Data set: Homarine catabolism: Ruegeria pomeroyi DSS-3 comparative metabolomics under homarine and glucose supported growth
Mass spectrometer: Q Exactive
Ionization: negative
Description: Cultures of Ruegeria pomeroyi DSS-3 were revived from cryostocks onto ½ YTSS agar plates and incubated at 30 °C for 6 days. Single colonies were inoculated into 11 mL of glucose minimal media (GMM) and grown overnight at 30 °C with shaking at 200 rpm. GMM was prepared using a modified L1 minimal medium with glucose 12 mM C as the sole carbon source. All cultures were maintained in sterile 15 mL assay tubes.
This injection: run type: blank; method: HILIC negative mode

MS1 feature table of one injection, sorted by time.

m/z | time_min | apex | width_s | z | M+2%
110.0236 | 6.56 | 3.6e4 | 7 | - | -
164.0819 | 6.56 | 3.4e4 | 16 | - | -
61.0359 | 6.59 | 8.0e4 | 18 | - | -
283.6296 | 6.61 | 3.6e4 | 58 | - | -
123.9072 | 6.61 | 3.4e4 | 28 | - | -
85.9983 | 6.63 | 3.3e4 | 17 | - | -
238.1275 | 6.64 | 6.1e4 | 36 | - | -
233.9238 | 6.64 | 3.7e4 | 30 | - | -
474.2856 | 6.64 | 3.5e4 | 24 | - | -
235.9532 | 6.66 | 1.2e5 | 67 | - | -
206.1623 | 6.66 | 3.8e4 | 25 | - | -
61.0162 | 6.67 | 8.5e4 | 19 | - | -
272.8832 | 6.69 | 4.7e4 | 57 | - | -
146.9649 | 6.74 | 5.7e4 | 71 | - | -
226.8477 | 6.75 | 4.0e4 | 25 | - | -
125.0345 | 6.77 | 9.7e4 | 10 | - | -
115.0024 | 6.77 | 4.3e4 | 74 | - | -
119.0238 | 6.77 | 4.0e4 | 8 | - | -
88.9867 | 6.77 | 3.3e4 | 8 | - | -
120.0555 | 6.79 | 2.8e5 | 5 | - | -
99.0187 | 6.79 | 1.6e5 | 5 | - | -
135.0666 | 6.79 | 9.9e4 | 4 | - | -
67.0289 | 6.79 | 7.9e4 | 5 | - | -
107.0432 | 6.80 | 2.7e5 | 5 | - | -
121.0508 | 6.80 | 2.4e5 | 6 | - | -
133.0508 | 6.80 | 2.0e5 | 5 | - | -
147.0666 | 6.80 | 1.9e5 | 5 | - | -
124.0504 | 6.80 | 1.8e5 | 5 | - | -
159.0667 | 6.80 | 1.8e5 | 6 | - | -
122.0348 | 6.80 | 1.8e5 | 5 | - | -
157.0509 | 6.80 | 1.7e5 | 5 | - | -
134.0713 | 6.80 | 1.2e5 | 7 | - | -
177.0773 | 6.80 | 1.1e5 | 6 | - | -
150.0299 | 6.80 | 5.5e4 | 8 | - | -
113.0344 | 6.80 | 4.7e4 | 10 | - | -
135.0553 | 6.80 | 4.6e4 | 15 | - | -
164.0819 | 6.80 | 4.4e4 | 7 | - | -
139.0501 | 6.80 | 4.1e4 | 8 | - | -
85.0394 | 6.80 | 4.1e4 | 5 | - | -
239.1398 | 6.83 | 9.9e4 | 177 | - | -
139.9744 | 6.83 | 3.2e4 | 13 | - | -
61.0269 | 6.85 | 3.4e4 | 10 | - | -
169.0974 | 6.90 | 8.5e4 | 134 | - | -
156.0557 | 6.90 | 3.4e4 | 11 | - | -
187.0971 | 6.90 | 3.3e4 | 13 | - | -
171.0667 | 6.91 | 1.7e5 | 5 | - | -
130.0399 | 6.91 | 1.7e5 | 5 | - | -
159.0667 | 6.91 | 1.3e5 | 16 | - | -
126.9964 | 6.91 | 5.7e4 | 5 | - | -
61.0029 | 6.93 | 8.1e4 | 13 | - | -
116.0242 | 6.96 | 3.8e4 | 13 | - | -
226.8503 | 6.96 | 3.6e4 | 13 | - | -
67.0289 | 6.98 | 5.8e4 | 13 | - | -
127.0502 | 6.98 | 5.4e4 | 51 | - | -
165.0772 | 6.98 | 3.9e4 | 14 | - | -
104.0241 | 6.98 | 3.5e4 | 9 | - | -
144.9745 | 6.99 | 3.3e4 | 13 | - | -
80.9639 | 7.03 | 3.2e5 | 17 | - | -
174.9612 | 7.03 | 3.8e4 | 18 | - | -
116.0341 | 7.04 | 3.2e4 | 8 | - | -
122.0348 | 7.06 | 1.0e5 | 6 | - | -
61.0167 | 7.06 | 7.6e4 | 13 | - | -
122.9664 | 7.07 | 5.3e4 | 68 | - | -
84.9894 | 7.07 | 4.3e4 | 33 | - | -
61.0048 | 7.09 | 3.4e4 | 6 | - | -
119.0239 | 7.09 | 3.2e4 | 14 | - | -
168.0493 | 7.15 | 7.6e4 | 170 | - | -
134.9720 | 7.17 | 3.2e4 | 24 | - | -
188.9387 | 7.18 | 4.9e4 | 46 | - | -
114.9343 | 7.18 | 3.3e4 | 15 | - | -
95.9827 | 7.20 | 4.1e4 | 7 | - | -
129.0546 | 7.20 | 3.7e4 | 41 | - | -
72.9918 | 7.20 | 3.3e4 | 25 | - | -
76.9868 | 7.22 | 5.9e4 | 18 | - | -
162.9591 | 7.25 | 4.7e4 | 69 | - | -
258.9212 | 7.25 | 3.2e4 | 7 | - | -
214.0812 | 7.28 | 1.0e5 | 9 | - | -
80.9639 | 7.29 | 3.4e5 | 11 | - | -
140.9850 | 7.29 | 9.1e4 | 23 | - | -
69.0081 | 7.29 | 8.2e4 | 33 | - | -
256.0859 | 7.29 | 7.5e4 | 11 | - | -
123.0188 | 7.29 | 5.8e4 | 26 | - | -
112.0140 | 7.29 | 5.6e4 | 51 | - | -
234.9321 | 7.29 | 5.2e4 | 53 | - | -
108.0384 | 7.29 | 5.1e4 | 48 | - | -
156.9956 | 7.29 | 4.2e4 | 50 | - | -
100.0028 | 7.29 | 3.6e4 | 18 | - | -
112.9844 | 7.31 | 1.7e5 | 64 | - | -
115.0389 | 7.31 | 6.0e4 | 17 | - | -
189.0773 | 7.32 | 9.7e4 | 15 | - | -
164.0456 | 7.32 | 8.8e4 | 16 | - | -
119.0239 | 7.32 | 7.0e4 | 7 | - | -
161.0456 | 7.32 | 7.0e4 | 6 | - | -
133.0396 | 7.32 | 5.1e4 | 40 | - | -
178.0614 | 7.32 | 4.1e4 | 15 | - | -
159.0289 | 7.34 | 2.0e5 | 15 | - | -
128.9928 | 7.34 | 8.2e4 | 16 | - | -
300.9632 | 7.34 | 5.1e4 | 20 | - | -
294.1793 | 7.34 | 4.3e4 | 10 | - | -
63.9912 | 7.34 | 3.5e4 | 17 | - | -
134.0349 | 7.35 | 2.4e5 | 21 | - | -
131.0353 | 7.35 | 2.1e5 | 11 | - | -
130.0399 | 7.35 | 2.0e5 | 25 | - | -
133.0508 | 7.35 | 1.8e5 | 21 | - | -
95.9829 | 7.35 | 9.3e4 | 14 | - | -
202.0727 | 7.35 | 7.3e4 | 16 | - | -
200.0935 | 7.35 | 6.3e4 | 40 | - | -
174.0775 | 7.35 | 5.9e4 | 11 | - | -
225.0890 | 7.35 | 5.8e4 | 51 | - | -
156.0557 | 7.35 | 5.4e4 | 12 | - | -
146.0349 | 7.35 | 5.3e4 | 52 | - | -
191.0932 | 7.35 | 4.9e4 | 16 | - | -
210.0781 | 7.35 | 4.8e4 | 46 | - | -
158.0462 | 7.35 | 4.7e4 | 15 | - | -
89.0132 | 7.35 | 4.5e4 | 13 | - | -
110.0428 | 7.35 | 3.5e4 | 22 | - | -
204.0885 | 7.35 | 3.5e4 | 21 | - | -
132.0192 | 7.35 | 3.4e4 | 43 | - | -
128.0342 | 7.37 | 1.4e5 | 18 | - | -
147.0666 | 7.37 | 1.4e5 | 25 | - | -
124.9902 | 7.37 | 1.3e5 | 16 | - | -
183.0668 | 7.37 | 4.6e4 | 5 | - | -
354.8660 | 7.37 | 3.4e4 | 6 | - | -
187.0617 | 7.41 | 7.2e4 | 15 | - | -
162.0775 | 7.41 | 6.8e4 | 12 | - | -
164.0820 | 7.41 | 4.8e4 | 19 | - | -
148.0618 | 7.41 | 3.3e4 | 16 | - | -
118.0399 | 7.43 | 1.8e5 | 20 | - | -
79.9561 | 7.43 | 5.5e4 | 25 | - | -
135.0553 | 7.43 | 5.2e4 | 46 | - | -
228.0887 | 7.43 | 3.4e4 | 9 | - | -
164.0344 | 7.45 | 7.4e4 | 32 | - | -
71.0125 | 7.45 | 3.5e4 | 17 | - | -
187.0971 | 7.46 | 3.3e4 | 35 | - | -
66.0085 | 7.48 | 2.5e5 | 7 | - | -
95.0238 | 7.48 | 1.5e5 | 21 | - | -
149.0458 | 7.48 | 1.1e5 | 12 | - | -
135.0665 | 7.48 | 1.1e5 | 15 | - | -
137.0345 | 7.48 | 1.0e5 | 15 | - | -
179.0567 | 7.48 | 8.4e4 | 8 | - | -
72.9918 | 7.48 | 6.7e4 | 7 | - | -
160.0619 | 7.48 | 5.7e4 | 9 | - | -
115.0326 | 7.48 | 5.3e4 | 14 | - | -
98.0347 | 7.48 | 5.2e4 | 20 | - | -
138.0298 | 7.48 | 5.2e4 | 33 | - | -
191.0567 | 7.48 | 5.2e4 | 16 | - | -
84.0272 | 7.48 | 5.0e4 | 10 | - | -
126.0297 | 7.48 | 4.6e4 | 10 | - | -
94.0286 | 7.48 | 4.2e4 | 22 | - | -
226.8460 | 7.48 | 3.4e4 | 33 | - | -
110.0236 | 7.48 | 3.3e4 | 12 | - | -
203.0931 | 7.49 | 3.3e4 | 19 | - | -
151.0616 | 7.51 | 3.3e5 | 14 | - | -
283.6296 | 7.51 | 3.5e4 | 10 | - | -
137.9855 | 7.51 | 3.3e4 | 20 | - | -
116.0242 | 7.52 | 7.2e4 | 28 | - | -
170.9960 | 7.54 | 9.3e4 | 31 | - | -
178.9960 | 7.55 | 5.7e4 | 14 | - | -
325.0275 | 7.55 | 4.7e4 | 16 | - | -
195.9052 | 7.55 | 4.6e4 | 24 | - | -
96.9762 | 7.57 | 3.3e5 | 313 | - | -
194.9052 | 7.57 | 2.4e5 | 108 | - | -
131.0833 | 7.57 | 2.1e5 | 15 | - | -
121.0283 | 7.57 | 8.0e4 | 36 | - | -
313.9310 | 7.57 | 7.0e4 | 28 | - | -
188.9388 | 7.57 | 4.2e4 | 19 | - | -
144.9745 | 7.57 | 4.1e4 | 20 | - | -
214.0811 | 7.58 | 1.0e5 | 9 | - | -
61.0261 | 7.58 | 4.4e4 | 16 | - | -
88.9868 | 7.60 | 3.2e4 | 8 | - | -
161.0823 | 7.63 | 6.4e4 | 25 | - | -
165.0184 | 7.66 | 1.2e5 | 47 | - | -
100.9843 | 7.66 | 1.1e5 | 128 | - | -
155.9459 | 7.66 | 1.0e5 | 34 | - | -
156.9955 | 7.66 | 4.5e4 | 22 | - | -
194.9392 | 7.68 | 1.7e5 | 105 | - | -
188.0922 | 7.68 | 6.1e4 | 40 | - | -
174.9539 | 7.70 | 1.8e5 | 28 | - | -
123.9009 | 7.70 | 6.7e4 | 29 | - | -
166.9564 | 7.70 | 3.5e4 | 13 | - | -
95.9748 | 7.71 | 8.7e4 | 29 | - | -
90.9701 | 7.71 | 8.0e4 | 15 | - | -
61.0030 | 7.71 | 7.7e4 | 11 | - | -
311.9017 | 7.71 | 4.6e4 | 18 | - | -
174.9612 | 7.71 | 4.5e4 | 23 | - | -
171.0667 | 7.73 | 2.3e5 | 4 | - | -
175.0617 | 7.73 | 1.2e5 | 5 | - | -
144.0556 | 7.73 | 1.1e5 | 16 | - | -
78.9656 | 7.73 | 8.2e4 | 38 | - | -
90.0085 | 7.73 | 7.0e4 | 11 | - | -
164.0820 | 7.73 | 6.0e4 | 19 | - | -
216.0884 | 7.73 | 5.2e4 | 51 | - | -
174.0776 | 7.73 | 5.2e4 | 10 | - | -
110.0428 | 7.73 | 5.0e4 | 9 | - | -
201.0771 | 7.73 | 4.8e4 | 9 | - | -
133.0589 | 7.73 | 4.0e4 | 8 | - | -
292.8914 | 7.74 | 1.1e5 | 24 | - | -
156.9431 | 7.74 | 6.8e4 | 30 | - | -
233.9238 | 7.74 | 5.9e4 | 26 | - | -
105.9347 | 7.74 | 4.5e4 | 18 | - | -
